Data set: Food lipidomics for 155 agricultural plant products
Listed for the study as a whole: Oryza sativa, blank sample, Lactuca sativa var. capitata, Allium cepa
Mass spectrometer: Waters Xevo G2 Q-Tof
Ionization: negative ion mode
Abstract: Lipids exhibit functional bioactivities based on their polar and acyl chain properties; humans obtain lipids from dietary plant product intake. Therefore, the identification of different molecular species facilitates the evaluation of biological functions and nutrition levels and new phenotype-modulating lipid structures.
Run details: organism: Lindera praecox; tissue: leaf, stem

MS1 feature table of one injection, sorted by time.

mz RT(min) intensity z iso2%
612.538 8.36 3.3e2 - -
142.886 8.36 1.5e2 - -
137.034 8.36 1.4e2 - -
146.879 8.36 1.4e2 - -
324.714 8.37 1.9e2 - -
672.472 8.37 6.6e2 - -
583.506 8.37 4.0e2 - -
130.040 8.37 2.1e2 - -
866.808 8.37 5.5e2 - -
107.024 8.37 1.9e2 - -
555.468 8.38 3.6e2 - -
430.627 8.38 1.9e2 - -
938.547 8.38 1.6e2 - -
180.865 8.39 2.2e2 - -
195.811 8.39 4.4e2 - -
696.478 8.39 4.3e2 - -
219.845 8.39 4.2e2 - -
691.430 8.39 2.7e2 - -
231.933 8.39 1.7e2 - -
673.468 8.40 3.2e2 - -
693.440 8.40 2.9e2 - -
584.513 8.41 2.8e2 - -
937.531 8.41 2.5e2 - -
226.900 8.41 1.7e2 - -
695.462 8.41 5.4e2 - -
197.809 8.41 3.7e2 - -
865.800 8.42 7.9e2 1 -
142.882 8.42 2.8e2 - -
867.818 8.42 2.3e2 - -
583.513 8.42 5.6e2 - -
101.932 8.42 3.7e2 - -
1021.819 8.42 2.2e2 - -
951.510 8.43 2.9e2 - -
674.472 8.43 2.3e2 - -
869.762 8.43 1.5e2 - -
299.198 8.43 7.8e2 - -
697.474 8.43 3.4e2 - -
159.976 8.43 1.8e2 - -
318.714 8.43 1.8e2 - -
939.545 8.43 1.6e2 - -
693.454 8.44 2.8e2 - -
1011.785 8.44 1.7e2 - -
1000.819 8.44 2.3e2 - -
324.713 8.44 1.8e2 - -
146.966 8.44 1.6e2 - -
1022.831 8.44 1.5e2 - -
197.809 8.45 4.7e2 - -
124.052 8.45 2.1e2 - -
919.752 8.45 2.1e2 - -
231.940 8.45 1.5e2 - -
938.531 8.45 1.3e2 - -
695.476 8.46 5.2e2 - -
999.817 8.46 1.4e2 - -
182.835 8.46 1.7e2 - -
952.519 8.46 1.5e2 - -
299.203 8.47 5.1e2 - -
699.494 8.47 2.5e2 - -
937.516 8.47 2.4e2 - -
673.477 8.47 4.7e2 - -
123.058 8.47 1.5e2 - -
1019.834 8.48 5.1e2 - -
195.807 8.48 2.6e2 - -
139.005 8.48 2.1e2 - -
221.838 8.48 1.4e2 - -
144.876 8.48 4.4e2 - -
187.939 8.48 1.8e2 - -
669.447 8.50 5.5e2 - -
219.844 8.50 3.6e2 - -
729.415 8.50 3.1e2 - -
672.478 8.50 2.7e2 - -
1045.850 8.50 1.7e2 - -
109.041 8.50 4.1e2 - -
136.045 8.50 1.8e2 - -
696.483 8.50 1.7e2 - -
109.039 8.51 6.4e2 - -
699.503 8.51 1.8e2 - -
670.455 8.51 2.6e2 - -
160.839 8.51 1.7e2 - -
612.527 8.51 1.6e2 - -
106.041 8.51 1.4e2 - -
693.439 8.52 4.6e2 - -
895.850 8.52 2.3e2 - -
136.054 8.52 1.3e2 - -
896.831 8.53 2.6e2 - -
148.051 8.53 2.6e2 - -
322.720 8.53 2.1e2 - -
101.936 8.54 1.4e2 - -
809.721 8.55 1.6e2 - -
693.448 8.55 4.8e2 - -
583.512 8.56 4.9e2 - -
195.811 8.56 3.1e2 - -
672.471 8.56 3.0e2 - -
698.483 8.56 1.4e2 - -
221.843 8.57 3.3e2 - -
144.878 8.57 2.4e2 - -
107.026 8.57 1.6e2 - -
695.461 8.57 5.6e2 - -
106.039 8.57 2.0e2 - -
231.932 8.57 1.8e2 - -
895.832 8.58 5.1e2 - -
611.543 8.58 3.5e2 - -
583.498 8.58 3.4e2 - -
255.822 8.58 2.5e2 - -
893.827 8.58 2.3e2 - -
139.005 8.58 4.2e2 - -
320.715 8.58 2.9e2 - -
1032.779 8.58 1.4e2 - -
817.686 8.59 4.7e2 1 -
696.469 8.59 3.0e2 - -
137.031 8.59 2.2e2 - -
555.470 8.59 3.3e2 - -
896.850 8.59 3.2e2 - -
485.276 8.59 2.9e2 - -
121.039 8.59 1.3e2 - -
949.814 8.60 7.2e2 - -
144.881 8.60 3.5e2 - -
697.479 8.60 2.8e2 - -
817.670 8.60 4.6e2 - -
219.849 8.60 5.1e2 - -
611.533 8.61 3.7e2 - -
320.719 8.61 3.0e2 - -
293.170 8.61 2.5e2 - -
693.451 8.61 3.6e2 - -
146.874 8.61 2.1e2 - -
142.883 8.62 2.8e2 - -
816.680 8.62 7.0e2 - -
219.844 8.62 4.6e2 - -
121.038 8.62 2.5e2 - -
583.509 8.63 4.6e2 - -
827.745 8.63 2.0e2 - -
195.813 8.63 3.6e2 - -
670.454 8.63 1.9e2 - -
159.981 8.64 1.7e2 - -
732.447 8.64 1.3e2 - -
134.035 8.65 2.2e2 - -
699.490 8.65 2.1e2 - -
136.050 8.66 2.5e2 - -
584.510 8.66 2.3e2 - -
101.930 8.66 1.8e2 - -
895.832 8.66 1.7e2 - -
447.091 8.66 1.6e2 - -
160.840 8.66 1.8e2 - -
199.808 8.66 1.8e2 - -
670.448 8.66 1.5e2 - -
221.841 8.67 3.4e2 - -
123.058 8.67 1.5e2 - -
1046.859 8.67 2.7e2 - -
321.906 8.67 1.6e2 - -
320.715 8.68 6.7e2 - -
695.462 8.68 5.8e2 - -
672.463 8.68 5.6e2 - -
146.877 8.69 2.2e2 - -
101.935 8.69 2.0e2 - -
123.054 8.69 1.7e2 - -
611.541 8.69 5.0e2 - -
146.969 8.69 2.9e2 - -
106.042 8.69 2.7e2 - -
1045.872 8.69 2.0e2 - -
182.845 8.69 1.6e2 - -
179.856 8.69 1.5e2 - -
219.838 8.70 3.0e2 - -
137.023 8.70 2.5e2 - -
136.051 8.70 2.2e2 - -
857.793 8.71 1.6e2 - -
612.542 8.71 1.9e2 - -
243.951 8.72 2.1e2 - -
584.507 8.72 1.8e2 - -
693.445 8.72 4.4e2 - -
144.881 8.72 4.0e2 - -
670.446 8.72 2.4e2 - -
187.940 8.72 1.9e2 - -
157.931 8.73 1.6e2 - -
300.203 8.73 1.9e2 - -
669.452 8.74 4.6e2 - -
698.467 8.74 1.8e2 - -
697.474 8.74 1.4e2 - -
197.809 8.74 3.3e2 - -
120.055 8.75 1.6e2 - -
182.832 8.75 1.6e2 - -
109.040 8.75 5.4e2 - -
322.712 8.76 3.8e2 - -
893.831 8.76 3.9e2 - -
123.051 8.76 1.7e2 - -
146.961 8.77 3.4e2 - -
951.509 8.77 2.3e2 - -
199.804 8.77 2.0e2 - -
894.822 8.77 3.2e2 - -
101.933 8.77 1.8e2 - -
148.049 8.78 1.9e2 - -
288.758 8.78 1.8e2 - -
182.836 8.78 1.6e2 - -
106.038 8.78 1.3e2 - -
695.467 8.79 6.0e2 - -
937.527 8.79 3.0e2 - -
136.052 8.79 1.9e2 - -
893.828 8.79 5.2e2 - -
693.444 8.79 3.3e2 - -
221.844 8.79 3.1e2 - -
895.845 8.79 2.6e2 - -
583.513 8.80 5.3e2 - -
584.528 8.80 1.4e2 - -
219.845 8.80 3.4e2 - -
670.447 8.80 3.2e2 - -
783.584 8.80 3.1e2 - -
756.432 8.80 2.2e2 - -
954.895 8.81 1.5e2 - -
758.449 8.81 1.4e2 - -
300.200 8.81 1.3e2 - -
144.879 8.82 4.0e2 - -
691.430 8.82 3.0e2 - -
320.716 8.82 3.1e2 - -
937.552 8.82 1.9e2 - -
180.840 8.83 6.4e2 - -
693.444 8.83 2.4e2 - -
669.449 8.83 6.2e2 - -
101.932 8.83 2.6e2 - -
672.469 8.84 5.3e2 - -
611.533 8.84 3.4e2 - -
894.842 8.84 3.5e2 1 -
146.966 8.84 3.1e2 - -
137.004 8.84 1.4e2 - -
221.840 8.84 3.2e2 - -
1074.877 8.84 2.0e2 - -
1027.875 8.85 1.8e2 - -
121.042 8.85 1.7e2 - -
324.712 8.85 1.7e2 - -
893.824 8.87 7.7e2 - -
961.790 8.87 2.6e2 - -
162.837 8.87 2.3e2 - -
758.463 8.87 1.4e2 - -
299.202 8.88 6.0e2 - -
898.774 8.88 1.5e2 - -
106.038 8.88 2.1e2 - -
159.975 8.88 2.0e2 - -
157.930 8.88 1.5e2 - -
142.884 8.89 2.1e2 - -
322.713 8.89 6.3e2 - -
320.719 8.89 2.8e2 - -
584.520 8.89 1.3e2 - -
897.796 8.90 6.5e2 - -
893.836 8.90 2.9e2 - -
263.890 8.90 2.5e2 - -
840.800 8.90 2.3e2 - -
187.941 8.90 1.5e2 - -
197.812 8.90 5.2e2 - -
124.054 8.90 1.4e2 - -
695.460 8.90 5.9e2 - -
672.473 8.90 2.4e2 - -
1046.835 8.91 4.0e2 - -
219.844 8.91 2.8e2 - -
485.285 8.91 2.4e2 - -
243.899 8.91 1.9e2 - -
898.795 8.91 4.1e2 - -
195.810 8.92 4.1e2 - -
101.933 8.92 2.8e2 - -
142.880 8.92 6.0e2 - -
839.785 8.92 3.5e2 1 -
107.024 8.93 2.5e2 - -
1035.816 8.93 1.8e2 - -
299.197 8.94 6.6e2 - -
224.895 8.94 1.7e2 - -
1047.847 8.94 1.4e2 - -
839.776 8.94 2.1e2 - -
898.813 8.94 1.9e2 - -
1045.845 8.95 4.1e2 - -
584.520 8.95 1.4e2 - -
144.880 8.95 4.3e2 - -
219.848 8.95 3.8e2 - -
1046.850 8.96 5.2e2 - -
221.838 8.97 2.5e2 - -
142.884 8.97 1.6e2 - -
924.887 8.97 1.6e2 - -
134.891 8.97 2.2e2 - -
109.040 8.97 6.3e2 - -
195.808 8.97 3.4e2 - -
322.712 8.97 2.5e2 - -
121.042 8.97 1.9e2 - -
157.934 8.97 1.4e2 - -
671.464 8.98 7.9e2 - -
672.476 8.99 2.8e2 - -
187.940 8.99 1.4e2 - -
144.877 8.99 3.8e2 - -
1402.019 8.99 1.6e2 - -
583.511 9.00 4.1e2 - -
243.898 9.00 1.4e2 - -
109.042 9.01 5.6e2 - -
977.841 9.01 7.2e2 - -
144.884 9.01 3.4e2 - -
320.718 9.01 5.3e2 - -
121.041 9.02 1.9e2 - -
324.712 9.02 1.5e2 - -
199.807 9.02 1.3e2 - -
322.713 9.02 4.2e2 - -
142.880 9.04 2.2e2 - -
695.473 9.04 4.6e2 - -
120.060 9.04 1.6e2 - -
611.538 9.05 4.7e2 - -
221.844 9.05 3.9e2 - -
257.821 9.05 2.2e2 - -
136.053 9.05 1.8e2 - -
694.467 9.05 1.4e2 - -
142.886 9.05 2.4e2 - -
673.489 9.06 2.9e2 - -
951.492 9.06 1.5e2 - -
199.809 9.06 1.6e2 - -
430.631 9.06 1.6e2 - -
109.041 9.06 6.0e2 - -
195.813 9.06 3.3e2 - -
106.041 9.06 2.6e2 - -
204.938 9.06 1.7e2 - -
696.480 9.07 2.6e2 - -
134.037 9.07 1.6e2 - -
697.472 9.07 1.5e2 - -
146.967 9.07 3.6e2 - -
691.422 9.07 1.7e2 - -
1024.822 9.08 5.2e2 - -
669.450 9.08 4.7e2 - -
937.542 9.08 1.8e2 - -
144.881 9.08 4.5e2 - -
137.038 9.08 2.1e2 - -
695.467 9.09 5.5e2 - -
121.040 9.09 1.5e2 - -
1073.884 9.09 2.6e2 - -
123.057 9.09 2.2e2 - -
148.049 9.09 1.5e2 - -
160.896 9.10 1.4e2 - -
696.474 9.10 4.1e2 - -
162.895 9.10 1.8e2 - -
1090.882 9.10 1.3e2 - -
107.025 9.11 2.1e2 - -
187.945 9.11 2.7e2 - -
1027.857 9.11 2.1e2 - -
951.510 9.11 2.0e2 - -
1074.873 9.11 4.5e2 - -
669.444 9.12 5.1e2 - -
695.458 9.12 3.6e2 - -
885.825 9.12 2.4e2 - -
123.053 9.12 2.3e2 - -
697.475 9.12 3.1e2 - -
142.883 9.13 4.0e2 - -
144.882 9.13 2.9e2 - -
1027.873 9.13 2.1e2 - -
199.805 9.13 1.7e2 - -
146.963 9.14 3.7e2 - -
136.051 9.14 2.7e2 - -
693.458 9.14 2.2e2 - -
106.041 9.14 1.6e2 - -
322.709 9.14 3.2e2 - -
1073.853 9.15 3.1e2 - -
978.833 9.15 2.0e2 - -
880.812 9.15 2.0e2 - -
139.009 9.15 1.4e2 - -
161.917 9.15 1.8e2 - -
670.454 9.16 1.6e2 - -
320.722 9.16 4.2e2 - -
977.838 9.17 3.7e2 - -
879.820 9.17 2.7e2 - -
121.025 9.17 2.6e2 - -
1027.857 9.17 1.8e2 - -
137.028 9.17 1.5e2 - -
195.811 9.17 3.1e2 - -
101.935 9.17 2.8e2 - -
106.041 9.17 2.4e2 - -
671.470 9.17 6.3e2 - -
144.877 9.18 4.3e2 - -
144.056 9.18 1.9e2 - -
299.201 9.18 8.2e2 - -
611.542 9.18 2.7e2 - -
937.550 9.18 2.2e2 - -
199.801 9.18 2.0e2 - -
134.035 9.19 2.2e2 - -
167.880 9.19 1.7e2 - -
109.042 9.19 6.2e2 - -
612.546 9.19 4.4e2 - -
219.850 9.19 3.4e2 - -
197.810 9.20 3.6e2 - -
921.875 9.20 3.6e2 - -
199.807 9.20 3.5e2 - -
696.468 9.20 3.3e2 - -
938.543 9.20 1.8e2 - -
937.527 9.20 1.4e2 - -
136.052 9.21 2.3e2 - -
1476.978 9.21 1.8e2 1 -
734.458 9.22 1.8e2 - -
830.703 9.22 3.1e2 - -
150.069 9.23 2.5e2 - -
139.010 9.23 1.7e2 - -
829.718 9.23 2.8e2 - -
219.844 9.23 2.3e2 - -
583.512 9.24 3.8e2 - -
485.289 9.24 2.1e2 - -
669.445 9.24 5.4e2 - -
187.944 9.24 3.4e2 - -
1101.898 9.24 6.4e2 - -
670.439 9.24 5.2e2 - -
101.936 9.24 1.7e2 - -
320.720 9.25 4.0e2 - -
673.476 9.25 2.9e2 - -
109.039 9.26 4.4e2 - -
921.854 9.26 2.9e2 - -
